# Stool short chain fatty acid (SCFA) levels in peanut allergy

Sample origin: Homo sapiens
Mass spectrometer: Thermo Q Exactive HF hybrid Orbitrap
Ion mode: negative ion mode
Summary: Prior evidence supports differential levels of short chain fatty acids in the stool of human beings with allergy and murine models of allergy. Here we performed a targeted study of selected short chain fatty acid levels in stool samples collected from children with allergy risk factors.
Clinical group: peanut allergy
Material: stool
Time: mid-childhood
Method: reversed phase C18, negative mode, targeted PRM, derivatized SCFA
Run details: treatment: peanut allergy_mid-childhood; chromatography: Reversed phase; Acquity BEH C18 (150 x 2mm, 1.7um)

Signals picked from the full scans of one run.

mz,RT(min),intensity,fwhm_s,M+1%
201.906,8.10,1.3e4,5,-
180.899,8.10,1.2e4,4,-
265.031,8.10,1.1e4,1,-
282.954,8.10,1.0e4,2,-
194.906,8.10,9.9e3,2,-
201.932,8.10,9.6e3,4,-
175.968,8.10,7.9e3,2,-
267.849,8.10,1.7e4,3,-
173.829,8.10,1.6e4,3,-
265.890,8.10,1.3e4,1,-
368.890,8.10,1.2e4,2,-
154.898,8.10,8.8e3,3,-
275.907,8.10,8.1e3,2,-
160.935,8.10,1.6e4,3,-
202.986,8.10,1.5e4,3,-
159.893,8.10,1.4e4,5,-
188.933,8.10,1.1e4,3,-
259.817,8.11,9.9e3,2,-
168.836,8.11,9.3e3,2,-
164.046,8.11,7.2e3,2,-
307.891,8.11,6.8e3,2,-
187.007,8.11,6.6e3,2,-
301.032,8.11,5.8e3,1,-
265.851,8.11,2.6e4,3,-
266.990,8.11,7.9e3,1,-
234.934,8.11,7.6e3,2,-
165.894,8.12,1.3e4,3,-
325.863,8.12,1.3e4,4,-
170.833,8.12,1.2e4,4,-
166.926,8.12,1.0e4,3,-
287.906,8.12,8.8e3,2,-
293.885,8.12,1.6e4,3,-
187.018,8.12,1.5e4,4,-
166.907,8.12,1.5e4,5,-
228.126,8.12,1.1e4,3,-
282.950,8.12,1.1e4,3,-
343.868,8.12,1.1e4,3,-
272.899,8.12,9.5e3,2,-
267.909,8.12,9.0e3,3,-
445.033,8.12,7.4e3,2,-
189.889,8.12,7.1e3,3,-
467.287,8.13,1.4e4,2,-
362.876,8.13,1.2e4,4,-
196.885,8.13,1.1e4,4,-
240.991,8.13,9.9e3,3,-
225.148,8.13,2.0e4,4,-
255.064,8.13,1.5e4,2,-
154.918,8.13,1.4e4,5,-
253.031,8.13,1.1e4,3,-
331.003,8.13,9.4e3,3,-
305.034,8.13,8.8e3,1,-
225.016,8.13,7.2e3,2,-
311.169,8.14,1.8e4,3,-
208.073,8.14,1.6e4,2,-
339.201,8.14,1.6e4,4,-
279.955,8.14,1.5e4,3,-
264.935,8.14,1.2e4,4,-
209.919,8.14,8.8e3,3,-
295.021,8.14,8.6e3,2,-
265.109,8.14,2.0e4,3,-
236.979,8.14,1.9e4,2,-
178.051,8.14,1.7e4,5,-
242.990,8.14,1.7e4,4,-
232.932,8.14,1.3e4,4,-
371.016,8.14,9.1e3,3,-
268.986,8.14,2.4e4,3,-
176.960,8.15,2.0e4,2,-
155.873,8.15,1.3e4,4,-
171.007,8.15,2.4e4,32,-
439.021,8.15,2.1e4,4,-
214.995,8.15,1.7e4,5,-
263.006,8.16,2.5e4,2,-
325.033,8.16,2.5e4,5,-
251.015,8.16,2.1e4,3,-
222.689,8.16,2.0e4,2,-
176.884,8.16,1.8e4,3,-
289.032,8.17,2.4e4,20,-
289.100,8.17,2.3e4,5,-
209.112,8.17,2.2e4,4,-
170.987,8.17,2.2e4,5,-
218.989,8.17,2.1e4,5,-
333.035,8.17,1.8e4,2,-
361.999,8.17,1.8e4,2,-
403.113,8.17,2.6e4,3,-
324.999,8.17,2.5e4,5,-
301.124,8.17,2.3e4,3,-
263.158,8.17,2.3e4,2,-
427.989,8.17,2.1e4,3,-
334.026,8.17,2.1e4,4,-
203.014,8.17,2.1e4,5,-
180.989,8.17,1.7e4,6,-
164.895,8.17,1.6e4,6,-
190.888,8.18,2.4e4,37,-
209.936,8.18,2.3e4,6,-
446.907,8.18,2.2e4,5,-
371.107,8.18,2.1e4,4,-
190.993,8.18,2.0e4,4,-
272.110,8.18,1.9e4,3,-
153.933,8.18,1.4e4,69,-
348.951,8.18,1.4e4,4,-
196.922,8.19,2.4e4,10,-
200.998,8.19,1.7e4,5,-
324.014,8.19,2.6e4,3,-
160.892,8.20,2.0e4,2,-
320.066,8.21,2.2e4,2,-
228.189,8.21,1.6e4,2,-
329.008,8.21,2.2e4,3,-
180.899,8.21,1.6e4,8,-
231.331,8.21,1.5e4,2,-
168.989,8.22,1.6e4,14,-
187.018,8.22,1.6e4,26,-
309.857,8.22,1.3e4,60,-
282.954,8.22,1.2e4,1,-
201.932,8.22,1.2e4,5,-
272.899,8.22,1.1e4,39,-
350.859,8.22,9.6e3,59,-
300.903,8.22,1.8e4,2,-
235.863,8.22,1.7e4,7,-
174.926,8.22,1.3e4,1,-
216.230,8.22,1.3e4,1,-
171.102,8.22,1.1e4,4,-
228.909,8.22,1.0e4,8,-
184.918,8.22,9.8e3,8,-
236.759,8.22,9.6e3,4,-
157.050,8.22,7.4e3,34,-
207.879,8.22,6.1e3,6,-
234.762,8.22,2.7e4,4,-
241.883,8.22,2.6e4,59,-
349.938,8.22,2.0e4,60,-
361.873,8.22,1.4e4,62,-
196.947,8.22,1.3e4,16,-
368.890,8.22,1.2e4,60,-
403.879,8.22,1.0e4,5,-
199.002,8.22,1.0e4,44,-
327.860,8.22,5.7e3,13,-
282.950,8.23,1.5e4,59,-
247.924,8.23,1.4e4,27,-
302.900,8.23,1.1e4,25,-
292.011,8.23,7.1e3,19,-
189.870,8.23,5.7e3,4,-
463.024,8.23,5.2e3,3,-
254.990,8.23,8.7e3,26,-
243.947,8.23,8.6e3,60,-
231.008,8.23,7.3e3,2,-
324.859,8.23,7.3e3,8,-
176.884,8.24,1.2e4,58,-
168.030,8.24,9.3e3,23,-
222.899,8.24,6.5e3,11,-
251.052,8.24,5.7e3,2,-
229.874,8.24,1.1e4,60,-
154.996,8.24,1.0e4,60,-
287.906,8.24,1.0e4,58,-
250.145,8.24,8.9e3,57,-
161.913,8.24,7.6e3,58,-
320.904,8.24,6.3e3,4,-
154.923,8.25,1.9e4,78,-
235.990,8.25,1.8e4,23,-
155.931,8.25,6.5e3,3,-
237.898,8.25,5.4e3,2,-
365.884,8.25,2.4e4,64,-
293.885,8.26,1.5e4,59,-
326.188,8.26,5.9e3,3,-
229.937,8.26,5.6e3,2,-
253.955,8.26,2.0e4,61,-
281.026,8.26,8.5e3,44,-
273.001,8.26,5.5e3,4,-
401.006,8.26,5.5e3,4,-
265.911,8.26,2.0e4,60,-
310.161,8.26,8.9e3,3,-
253.031,8.26,6.7e3,24,-
316.987,8.26,6.4e3,8,-
196.895,8.26,5.6e3,6,-
445.033,8.27,6.5e3,4,-
254.893,8.27,5.4e3,4,-
254.917,8.27,5.4e3,12,-
327.975,8.27,1.1e4,60,-
267.909,8.27,1.0e4,59,-
332.923,8.27,7.4e3,8,-
307.876,8.27,5.7e3,2,-
289.937,8.27,5.7e3,3,-
162.838,8.28,1.2e4,46,-
342.826,8.28,7.0e3,5,-
433.872,8.28,6.1e3,8,-
190.993,8.29,9.1e3,2,-
352.873,8.29,5.8e3,2,-
158.082,8.29,5.3e3,3,-
166.926,8.29,1.2e4,9,-
300.027,8.29,1.2e4,3,-
393.083,8.29,8.0e3,2,-
212.911,8.29,5.4e3,3,-
352.989,8.29,5.3e3,4,-
363.043,8.29,2.7e4,3,21
182.900,8.29,2.1e4,62,-
317.038,8.29,1.3e4,2,-
224.921,8.29,1.1e4,59,-
235.004,8.29,6.0e3,9,-
154.898,8.29,5.9e3,4,-
215.014,8.29,5.9e3,2,-
297.017,8.29,5.6e3,6,-
305.918,8.29,5.5e3,7,-
333.039,8.30,5.9e3,6,-
236.996,8.30,5.6e3,3,-
323.910,8.30,5.2e3,5,-
295.042,8.30,6.6e3,7,-
168.981,8.30,5.7e3,6,-
187.007,8.31,6.4e3,6,-
185.027,8.31,5.3e3,3,-
155.931,8.31,6.1e3,16,-
226.899,8.31,5.9e3,5,-
283.914,8.32,1.5e4,60,-
369.020,8.32,5.6e3,2,-
166.926,8.32,8.5e3,2,-
307.142,8.32,7.4e3,4,-
226.928,8.32,6.6e3,29,-
189.870,8.33,6.8e3,12,-
182.977,8.33,6.6e3,7,-
252.994,8.33,6.1e3,7,-
301.032,8.33,5.8e3,4,-
214.995,8.33,1.6e4,17,-
190.993,8.33,9.5e3,3,-
221.843,8.33,6.0e3,9,-
235.861,8.34,1.6e4,3,-
194.057,8.34,7.1e3,17,-
201.054,8.34,6.2e3,10,-
424.819,8.34,6.0e3,10,-
320.904,8.34,5.9e3,3,-
195.924,8.34,5.7e3,2,-
212.911,8.34,5.3e3,6,-
289.937,8.34,5.3e3,3,-
178.993,8.35,1.1e4,60,-
213.113,8.35,7.6e3,12,-
288.937,8.35,6.3e3,10,-
324.018,8.35,5.6e3,7,-
309.871,8.36,5.6e3,4,-
216.013,8.36,5.6e3,7,-
226.900,8.36,5.5e3,6,-
165.894,8.37,1.2e4,59,-
458.144,8.37,8.3e3,1,-
236.996,8.37,6.9e3,7,-
317.043,8.37,5.3e3,3,-
352.175,8.37,1.3e4,3,-
385.977,8.37,1.2e4,3,-
185.003,8.37,6.2e3,16,-
211.831,8.37,5.4e3,5,-
196.955,8.37,5.3e3,6,-
204.989,8.38,9.7e3,39,-
311.017,8.38,5.8e3,10,-
235.863,8.38,1.6e4,2,-
315.192,8.38,1.4e4,3,-
379.194,8.38,9.8e3,3,-
152.978,8.38,6.7e3,20,-
354.984,8.38,5.2e3,6,-
203.844,8.39,1.0e4,59,-
343.023,8.39,5.4e3,6,-
377.045,8.39,5.2e3,5,-
304.918,8.39,9.2e3,15,-
173.829,8.40,2.4e4,58,-
275.907,8.40,8.1e3,45,-
322.887,8.40,7.6e3,26,-
154.990,8.40,6.5e3,3,-
292.910,8.40,5.8e3,9,-
189.113,8.40,5.7e3,3,-
405.018,8.40,5.7e3,5,-
239.093,8.40,2.0e4,12,-
201.113,8.40,1.5e4,11,-
330.900,8.40,8.6e3,57,-
401.148,8.40,7.1e3,2,-
235.004,8.40,6.0e3,5,-
429.861,8.40,5.3e3,10,-
190.993,8.41,1.0e4,7,-
238.047,8.41,8.6e3,7,-
174.997,8.41,7.9e3,22,-
261.017,8.41,5.7e3,6,-
237.898,8.41,5.5e3,2,-
187.007,8.41,5.4e3,5,-
251.052,8.41,6.1e3,18,-
175.018,8.41,5.5e3,2,-
307.876,8.42,7.1e3,8,-
370.887,8.42,5.9e3,7,-
230.900,8.42,6.3e3,10,-
181.011,8.42,6.1e3,1,-
289.937,8.42,5.7e3,2,-
185.027,8.42,5.6e3,4,-
379.004,8.42,5.4e3,5,-
325.902,8.43,7.5e3,35,-
227.012,8.43,6.4e3,4,-
263.015,8.43,7.9e3,14,-
195.924,8.43,5.8e3,4,-
388.172,8.44,1.7e4,3,-
385.153,8.44,8.2e3,3,-
207.025,8.44,7.1e3,28,-
225.916,8.44,5.8e3,5,-
164.928,8.45,7.4e3,1,-
168.980,8.45,7.0e3,14,-
231.009,8.45,7.0e3,12,-
333.039,8.45,6.6e3,15,-
212.998,8.45,6.4e3,5,-
288.937,8.45,6.0e3,7,-
183.007,8.45,5.9e3,15,-
215.014,8.45,5.7e3,9,-
160.841,8.45,1.1e4,59,-
222.899,8.45,5.9e3,2,-
207.051,8.45,5.8e3,23,-
343.023,8.45,5.3e3,4,-
336.076,8.46,1.8e4,3,-
363.096,8.46,1.6e4,3,-
259.934,8.46,9.7e3,58,-
361.014,8.46,6.6e3,18,-
433.872,8.46,6.1e3,11,-
332.998,8.46,5.9e3,4,-
306.074,8.46,8.4e3,2,-
234.052,8.46,6.8e3,2,-
226.901,8.46,6.8e3,15,-
338.074,8.46,5.8e3,2,-
164.996,8.46,5.8e3,2,-
352.989,8.46,5.6e3,6,-
223.202,8.47,6.9e3,2,-
285.037,8.47,6.6e3,14,-
164.046,8.47,6.1e3,14,-
278.990,8.47,5.7e3,6,-
162.998,8.47,5.2e3,3,-
273.919,8.48,1.1e4,59,-
345.019,8.48,6.5e3,3,-
307.876,8.48,5.8e3,1,-
170.987,8.48,8.1e3,2,-
289.937,8.48,5.3e3,2,-
318.876,8.48,6.7e3,10,-
301.032,8.48,6.4e3,8,-
213.873,8.48,5.9e3,3,-
292.909,8.48,5.7e3,8,-
310.161,8.49,1.2e4,2,-
222.899,8.49,5.9e3,4,-
307.142,8.49,1.6e4,3,-
164.928,8.49,8.3e3,3,-
216.013,8.49,5.6e3,8,-
222.911,8.50,7.5e3,25,-
174.998,8.50,6.2e3,4,-
364.879,8.50,5.9e3,6,-
182.977,8.50,5.8e3,3,-
305.918,8.50,5.5e3,3,-
156.894,8.50,1.3e4,61,-
316.987,8.50,8.0e3,17,-
242.875,8.50,6.4e3,4,-
214.049,8.50,5.7e3,5,-
151.039,8.51,8.0e3,36,-
184.918,8.51,7.1e3,8,-
369.020,8.51,5.3e3,7,-
235.861,8.51,1.5e4,9,-
170.987,8.51,9.4e3,3,-
351.029,8.51,6.1e3,5,-
227.031,8.51,5.7e3,5,-
218.989,8.52,1.5e4,20,-
269.026,8.52,6.6e3,10,-
160.982,8.52,6.2e3,5,-
263.015,8.52,5.9e3,12,-
349.030,8.52,6.1e3,2,-
219.845,8.52,1.1e4,49,-
291.884,8.52,5.8e3,7,-
307.876,8.52,5.7e3,6,-
287.089,8.52,5.2e3,5,-
370.887,8.53,5.7e3,4,-
172.830,8.54,1.2e4,57,-
356.831,8.54,1.0e4,60,-
153.868,8.54,7.4e3,56,-
274.146,8.55,6.1e3,2,-
252.994,8.55,6.1e3,4,-
352.989,8.55,5.5e3,8,-
481.014,8.56,5.6e3,3,-
168.836,8.56,1.1e4,58,-
170.986,8.56,7.8e3,4,-
173.081,8.56,7.4e3,46,-
196.955,8.56,6.8e3,7,-
255.007,8.56,6.6e3,5,-
180.812,8.56,5.5e3,6,-
155.012,8.56,5.3e3,3,-
164.928,8.57,8.9e3,3,-
174.914,8.57,8.0e3,43,-
213.113,8.57,7.0e3,4,-
182.977,8.57,5.4e3,2,-
183.007,8.57,7.6e3,10,-
318.876,8.57,6.6e3,6,-
298.888,8.57,5.8e3,19,-
295.022,8.57,5.5e3,10,-
170.833,8.58,1.7e4,60,-
255.010,8.58,6.5e3,2,-
345.019,8.58,6.5e3,11,-
235.862,8.59,1.7e4,10,-
231.009,8.59,8.1e3,9,-
265.890,8.59,1.2e4,59,-
170.987,8.59,9.8e3,4,-
177.040,8.59,5.7e3,11,-
207.877,8.59,6.8e3,23,-
324.859,8.60,6.6e3,8,-
314.875,8.60,6.1e3,17,-
322.978,8.60,6.0e3,4,-
160.982,8.60,5.4e3,3,-
393.020,8.60,5.5e3,5,-
342.008,8.60,5.5e3,7,-
367.021,8.61,5.2e3,4,-
370.887,8.61,5.3e3,2,-
